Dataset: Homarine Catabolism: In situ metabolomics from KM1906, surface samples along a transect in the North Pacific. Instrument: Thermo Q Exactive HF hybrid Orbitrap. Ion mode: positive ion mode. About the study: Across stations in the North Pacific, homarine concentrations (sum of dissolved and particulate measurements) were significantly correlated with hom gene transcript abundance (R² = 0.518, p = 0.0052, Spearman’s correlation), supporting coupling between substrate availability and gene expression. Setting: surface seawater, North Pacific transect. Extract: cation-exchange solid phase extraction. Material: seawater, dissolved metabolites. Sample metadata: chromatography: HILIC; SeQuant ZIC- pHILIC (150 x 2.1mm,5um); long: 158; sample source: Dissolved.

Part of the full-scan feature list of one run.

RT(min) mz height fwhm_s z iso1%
7.85 109.040 2.2e4 20 - -
7.85 142.086 2.1e4 8 - -
7.85 137.130 1.8e4 20 - -
7.86 141.038 2.8e4 20 - -
7.86 127.112 1.6e4 7 - -
7.88 115.047 5.7e4 22 - -
7.88 141.034 3.0e4 23 - -
7.88 137.984 2.0e4 8 - -
7.88 261.144 1.5e4 12 - -
7.88 209.013 1.5e4 20 - -
7.89 279.903 2.3e4 39 - -
7.89 231.134 1.8e4 7 - -
7.89 115.087 1.6e4 23 - -
7.89 357.880 1.5e4 19 - -
7.91 167.057 1.5e4 13 - -
7.91 137.108 1.5e4 10 - -
7.93 86.035 1.7e4 15 - -
7.94 93.138 4.4e4 23 - -
7.94 230.098 2.3e4 19 - -
7.96 216.095 3.1e4 7 - -
7.96 378.863 2.7e4 42 - -
7.96 430.025 2.2e4 27 - -
7.96 122.060 2.0e4 28 - -
7.96 475.894 1.9e4 17 - -
7.96 397.916 1.8e4 45 - -
7.96 252.080 1.6e4 19 - -
7.97 162.111 2.3e4 15 - -
7.97 708.512 1.9e4 52 - -
7.99 142.080 3.8e4 49 - -
7.99 234.918 2.5e4 38 - -
7.99 332.186 2.4e4 7 - -
7.99 343.154 1.7e4 36 - -
7.99 115.050 1.5e4 15 - -
7.99 168.158 1.5e4 31 - -
8.00 148.039 2.2e4 33 - -
8.00 228.123 1.6e4 28 - -
8.02 176.139 1.7e4 18 - -
8.02 126.075 1.6e4 7 - -
8.03 200.071 1.8e4 18 - -
8.03 183.102 1.5e4 17 - -
8.05 138.055 7.9e4 23 - -
8.05 222.950 2.0e4 28 - -
8.05 172.170 1.7e4 10 - -
8.05 249.185 1.5e4 11 - -
8.08 166.975 2.1e4 40 - -
8.08 159.077 2.0e4 25 - -
8.08 209.013 1.9e4 7 - -
8.08 402.885 1.9e4 28 - -
8.08 241.004 1.5e4 7 - -
8.08 280.900 1.5e4 30 - -
8.12 198.128 2.1e4 32 - -
8.12 261.144 1.5e4 15 - -
8.12 164.054 1.5e4 10 - -
8.13 155.118 2.0e4 56 - -
8.13 179.064 1.6e4 40 - -
8.16 124.100 5.9e4 19 - -
8.16 202.144 1.6e4 13 - -
8.16 188.948 1.5e4 26 - -
8.16 479.865 1.5e4 22 - -
8.18 91.030 5.7e4 83 - -
8.18 168.066 3.3e4 22 - -
8.18 213.094 1.7e4 23 - -
8.18 218.211 1.5e4 8 - -
8.19 284.295 1.8e4 27 - -
8.19 150.092 1.8e4 15 - -
8.19 447.347 1.5e4 19 - -
8.21 98.091 2.2e4 9 - -
8.22 149.117 1.5e4 31 - -
8.24 337.983 4.6e4 20 - -
8.24 207.049 2.7e4 19 - -
8.25 216.160 1.6e4 11 - -
8.27 185.092 3.2e4 21 - -
8.27 165.924 2.8e4 13 - -
8.29 167.922 3.3e4 20 - -
8.29 335.986 3.2e4 14 - -
8.29 149.971 1.9e4 15 - -
8.29 318.939 1.5e4 14 - -
8.29 122.072 1.5e4 7 - -
8.32 324.217 1.7e4 34 - -
8.32 252.144 1.6e4 16 - -
8.33 89.060 1.9e4 44 - -
8.33 196.081 1.8e4 48 - -
8.35 121.032 7.6e4 4 - -
8.35 222.113 3.2e4 21 - -
8.35 340.349 1.9e4 9 - -
8.35 165.139 1.5e4 15 - -
8.37 186.197 2.0e4 52 - -
8.37 144.077 1.8e4 21 - -
8.37 84.081 1.7e4 30 - -
8.38 85.051 3.7e4 12 - -
8.38 120.056 3.4e4 13 - -
8.38 107.061 3.1e4 8 - -
8.38 137.057 1.9e4 7 - -
8.40 111.056 5.3e4 35 - -
8.40 107.050 3.5e4 22 - -
8.40 144.081 2.0e4 20 - -
8.40 111.081 2.0e4 129 - -
8.40 73.065 1.9e4 50 - -
8.40 108.045 1.7e4 19 - -
8.40 147.973 1.5e4 18 - -
8.41 125.108 4.8e4 93 - -
8.41 159.022 1.8e4 18 - -
8.41 243.055 1.7e4 21 - -
8.41 134.081 1.7e4 18 - -
8.41 70.041 1.6e4 7 - -
8.43 96.056 4.8e4 10 - -
8.43 152.057 4.5e4 21 - -
8.43 258.118 2.9e4 22 - -
8.43 199.018 2.2e4 20 - -
8.43 425.267 1.7e4 15 - -
8.43 73.040 1.7e4 24 - -
8.43 213.094 1.6e4 12 - -
8.43 156.102 1.5e4 6 - -
8.43 116.053 1.5e4 39 - -
8.43 208.170 1.5e4 14 - -
8.44 162.113 5.8e4 21 - -
8.44 193.010 3.5e4 17 - -
8.44 114.055 2.3e4 18 - -
8.44 193.134 2.1e4 85 - -
8.44 183.102 1.8e4 13 - -
8.44 141.983 1.8e4 11 - -
8.44 230.065 1.7e4 80 - -
8.44 212.165 1.5e4 23 - -
8.44 171.186 1.5e4 14 - -
8.44 145.097 1.5e4 15 - -
8.47 112.040 4.3e4 19 - -
8.47 227.293 1.9e4 24 - -
8.49 154.057 5.0e4 19 - -
8.49 206.140 3.7e4 130 - -
8.49 156.051 3.3e4 18 - -
8.49 276.128 2.2e4 9 - -
8.49 234.134 2.1e4 44 - -
8.49 158.137 2.1e4 29 - -
8.49 102.067 1.8e4 49 - -
8.49 140.082 1.7e4 63 - -
8.49 210.930 1.7e4 65 - -
8.49 222.950 1.6e4 6 - -
8.49 88.022 1.6e4 5 - -
8.49 266.101 1.6e4 9 - -
8.49 113.033 1.6e4 13 - -
8.50 148.097 3.6e4 21 - -
8.50 218.063 3.4e4 17 - -
8.50 157.097 2.6e4 36 - -
8.50 186.072 2.2e4 17 - -
8.50 143.107 1.5e4 25 - -
8.52 138.028 3.2e4 19 - -
8.52 356.280 1.5e4 10 - -
8.52 170.154 1.5e4 23 - -
8.54 166.050 7.2e4 26 - -
8.54 106.066 1.6e4 18 - -
8.55 111.069 3.0e4 18 - -
8.55 136.076 1.5e4 6 - -
8.57 236.149 3.1e4 19 - -
8.57 430.025 1.6e4 35 - -
8.57 128.144 1.5e4 17 - -
8.58 188.027 2.3e4 35 - -
8.58 244.264 2.1e4 60 - -
8.58 136.039 1.8e4 17 - -
8.58 479.865 1.7e4 26 - -
8.58 130.134 1.6e4 19 - -
8.58 129.077 1.5e4 13 - -
8.60 157.074 3.4e4 17 - -
8.60 124.040 2.0e4 12 - -
8.60 185.076 1.6e4 17 - -
8.60 188.128 1.4e4 7 - -
8.61 129.066 2.0e4 20 - -
8.61 137.082 1.9e4 27 - -
8.61 105.068 1.7e4 52 - -
8.61 129.102 1.7e4 37 - -
8.61 120.066 1.7e4 17 - -
8.61 154.086 1.6e4 45 - -
8.63 125.130 7.0e4 18 - -
8.63 160.097 4.9e4 21 - -
8.63 256.059 3.2e4 32 - -
8.63 173.092 1.7e4 11 - -
8.64 230.048 3.0e4 21 - -
8.64 165.058 2.5e4 17 - -
8.64 268.250 1.5e4 7 - -
8.64 399.347 1.5e4 8 - -
8.68 79.125 2.1e4 19 - -
8.68 180.102 1.9e4 68 - -
8.68 286.117 1.8e4 4 - -
8.68 97.051 1.5e4 6 - -
8.69 170.100 4.8e4 20 - -
8.69 142.080 2.5e4 6 - -
8.69 198.128 1.8e4 51 - -
8.71 78.956 2.3e4 42 - -
8.71 143.107 1.7e4 22 - -
8.71 84.045 1.5e4 21 - -
8.71 456.883 1.5e4 22 - -
8.72 356.881 7.2e4 40 - -
8.72 144.928 4.3e4 42 - -
8.72 316.188 3.0e4 39 - -
8.72 115.076 1.8e4 30 - -
8.72 199.127 1.7e4 10 - -
8.72 252.144 1.7e4 29 - -
8.72 81.135 1.7e4 9 - -
8.72 210.093 1.5e4 7 - -
8.74 215.079 3.5e4 17 - -
8.74 142.080 2.6e4 5 - -
8.74 204.114 2.1e4 17 - -
8.74 98.061 2.0e4 19 - -
8.74 425.267 1.5e4 19 - -
8.75 234.918 3.0e4 33 - -
8.75 343.154 1.7e4 23 - -
8.77 240.918 4.1e4 35 - -
8.77 338.870 3.0e4 34 - -
8.77 87.064 1.6e4 9 - -
8.78 217.118 1.6e4 23 - -
8.78 155.118 1.6e4 16 - -
8.80 128.107 1.8e4 45 - -
8.82 229.082 3.5e4 20 - -
8.82 72.045 1.5e4 11 - -
8.83 200.071 3.4e4 20 - -
8.83 416.847 3.0e4 31 - -
8.83 129.077 1.9e4 17 - -
8.83 123.067 1.7e4 27 - -
8.85 396.916 7.2e4 95 1 31
8.85 168.946 3.8e4 36 - -
8.85 166.975 2.4e4 16 - -
8.85 395.920 2.1e4 38 - -
8.85 123.117 2.1e4 5 - -
8.85 438.830 1.8e4 26 - -
8.86 475.894 1.9e4 17 - -
8.86 222.950 1.6e4 35 - -
8.88 186.197 1.8e4 68 - -
8.89 100.040 4.1e4 24 - -
8.89 137.984 3.2e4 27 - -
8.89 378.863 2.7e4 31 - -
8.89 279.903 2.5e4 36 - -
8.89 154.059 1.6e4 5 - -
8.89 213.094 1.6e4 16 - -
8.89 680.481 1.6e4 19 - -
8.89 141.983 1.6e4 39 - -
8.89 392.961 1.5e4 28 - -
8.91 194.103 2.1e4 30 - -
8.91 162.929 1.6e4 20 - -
8.91 127.112 1.6e4 9 - -
8.92 183.965 8.3e4 19 - -
8.92 235.042 7.3e4 18 - -
8.92 300.885 4.5e4 36 - -
8.92 224.128 3.2e4 17 - -
8.92 280.900 2.0e4 40 - -
8.92 117.139 1.7e4 24 - -
8.92 165.139 1.5e4 30 - -
8.92 304.176 1.5e4 14 - -
8.94 340.348 1.7e4 33 - -
8.96 155.082 3.4e4 19 - -
8.97 218.936 7.4e4 52 - -
8.97 118.050 2.3e4 15 - -
8.97 106.075 1.9e4 61 - -
8.97 291.069 1.7e4 19 - -
8.97 358.877 1.6e4 10 - -
8.99 69.045 5.1e4 18 - -
8.99 137.057 5.0e4 15 - -
8.99 123.056 4.6e4 18 - -
8.99 107.061 4.2e4 7 - -
8.99 84.056 3.4e4 15 - -
8.99 182.048 2.3e4 49 - -
8.99 357.880 1.9e4 34 - -
8.99 105.069 1.7e4 12 - -
9.00 85.051 8.3e4 6 - -
9.00 97.040 7.8e4 18 - -
9.00 96.056 6.9e4 14 - -
9.00 120.056 5.0e4 8 - -
9.00 159.022 3.3e4 13 - -
9.00 97.051 3.0e4 22 - -
9.00 136.062 2.6e4 35 - -
9.00 73.040 2.4e4 27 - -
9.00 124.039 2.3e4 37 - -
9.00 70.041 2.3e4 22 - -
9.00 234.134 2.1e4 64 - -
9.00 114.067 2.0e4 21 - -
9.00 120.081 1.9e4 20 - -
9.00 98.061 1.9e4 97 - -
9.00 304.248 1.8e4 101 - -
9.00 108.045 1.7e4 14 - -
9.02 122.060 1.9e4 14 - -
9.02 223.054 1.6e4 12 - -
9.03 144.081 2.6e4 21 - -
9.03 266.100 2.3e4 30 - -
9.03 106.066 2.0e4 22 - -
9.03 256.118 2.0e4 19 - -
9.03 135.067 1.9e4 9 - -
9.05 167.079 3.0e4 18 - -
9.05 170.118 1.7e4 47 - -
9.05 152.071 1.6e4 20 - -
9.05 146.081 1.5e4 12 - -
9.05 99.067 1.5e4 7 - -
9.06 113.071 3.1e4 26 - -
9.06 140.082 2.0e4 19 - -
9.06 179.064 2.0e4 59 - -
9.06 209.154 1.8e4 6 - -
9.06 150.091 1.7e4 25 - -
9.06 188.128 1.7e4 39 - -
9.06 176.139 1.5e4 14 - -
9.08 151.112 1.9e4 138 - -
9.08 199.127 1.8e4 5 - -
9.09 184.061 2.1e4 32 - -
9.09 84.081 2.1e4 37 - -
9.09 168.066 1.9e4 20 - -
9.09 155.118 1.8e4 19 - -
9.09 129.077 1.7e4 9 - -
9.11 145.097 1.9e4 41 - -
9.11 247.129 1.7e4 20 - -
9.11 68.050 1.5e4 12 - -
9.13 479.865 1.9e4 9 - -
9.13 285.200 1.8e4 33 - -
9.14 226.107 4.0e4 31 - -
9.14 418.153 3.8e4 12 - -
9.14 120.096 3.4e4 14 - -
9.14 201.092 2.9e4 13 - -
9.14 124.112 2.1e4 24 - -
9.14 360.181 2.1e4 93 - -
9.16 354.051 6.7e4 214 - -
9.16 115.087 2.1e4 38 - -
9.16 110.060 1.9e4 59 - -
9.16 261.144 1.8e4 50 - -
9.16 284.295 1.6e4 17 - -
9.17 116.053 1.9e4 25 - -
9.17 211.108 1.8e4 49 - -
9.19 373.095 8.2e4 14 - -
9.19 66.035 2.5e4 27 - -
9.19 75.097 2.3e4 17 - -
9.19 128.107 2.0e4 30 - -
9.19 109.076 1.7e4 130 - -
9.19 173.916 1.6e4 15 - -
9.20 76.103 7.8e4 17 - -
9.20 237.936 4.2e4 18 - -
9.20 77.039 2.9e4 66 - -
9.22 148.035 5.1e4 30 - -
9.22 409.950 3.3e4 23 - -
9.22 258.818 1.9e4 20 - -
9.22 213.094 1.8e4 39 - -
9.22 99.092 1.7e4 38 - -
9.23 458.847 2.6e4 29 - -
9.23 117.103 2.3e4 23 - -
9.23 227.290 2.1e4 77 - -
9.23 200.008 2.0e4 7 - -
9.23 214.943 2.0e4 22 - -
9.23 372.089 1.9e4 12 - -
9.23 227.201 1.8e4 26 - -
9.23 143.107 1.7e4 60 - -
9.23 149.117 1.6e4 13 - -
9.23 193.134 1.5e4 6 - -
9.25 198.011 4.5e4 23 - -
9.25 104.024 1.9e4 19 - -
9.25 241.003 1.8e4 26 - -
9.25 168.123 1.7e4 9 - -
9.26 257.153 4.8e4 21 - -
9.26 456.883 2.5e4 23 - -
9.26 516.806 2.1e4 22 - -
9.26 312.230 2.0e4 18 - -
9.26 200.859 1.8e4 24 - -
9.26 126.092 1.5e4 9 - -
9.26 219.941 1.4e4 18 - -
9.28 256.821 3.6e4 20 - -
9.28 520.355 2.2e4 18 - -
9.28 98.919 1.7e4 7 - -
9.28 198.113 1.6e4 30 - -
9.29 196.865 4.2e4 21 - -
9.29 407.953 2.9e4 20 - -
9.29 244.061 2.1e4 20 - -
9.31 73.077 5.9e4 181 - -
9.31 276.145 1.7e4 16 - -
9.31 73.065 1.6e4 15 - -
9.31 263.952 1.5e4 11 - -
9.33 205.993 3.1e4 19 - -
9.33 416.216 1.7e4 13 - -
9.33 93.070 1.7e4 7 - -
9.33 130.123 1.5e4 23 - -
9.34 349.994 5.5e4 24 - -
9.34 140.904 5.1e4 23 - -
9.34 96.922 4.3e4 26 - -
9.34 156.984 3.0e4 21 - -
9.34 254.824 2.5e4 18 - -
9.34 217.118 1.8e4 26 - -
9.34 231.875 1.8e4 18 - -
9.34 113.060 1.7e4 60 - -
9.34 170.154 1.7e4 18 - -
9.34 230.175 1.6e4 14 - -
9.36 198.862 5.2e4 21 - -
9.36 351.991 4.5e4 27 - -
9.36 314.779 2.0e4 18 - -
9.36 288.155 1.9e4 17 - -
9.36 216.159 1.6e4 22 - -
9.36 117.139 1.5e4 10 - -
9.37 138.907 6.5e4 24 - -
9.37 294.033 5.7e4 29 - -
9.37 244.118 5.3e4 43 - -
9.37 153.077 1.7e4 7 - -
9.37 142.086 1.6e4 12 - -
9.37 114.067 1.6e4 13 - -
9.37 68.050 1.5e4 15 - -
9.37 340.349 1.5e4 19 - -
9.37 157.170 1.5e4 12 - -
9.39 174.994 2.2e4 48 - -
9.39 289.176 2.1e4 31 - -
9.39 212.165 1.6e4 41 - -
9.43 115.051 2.2e4 19 - -
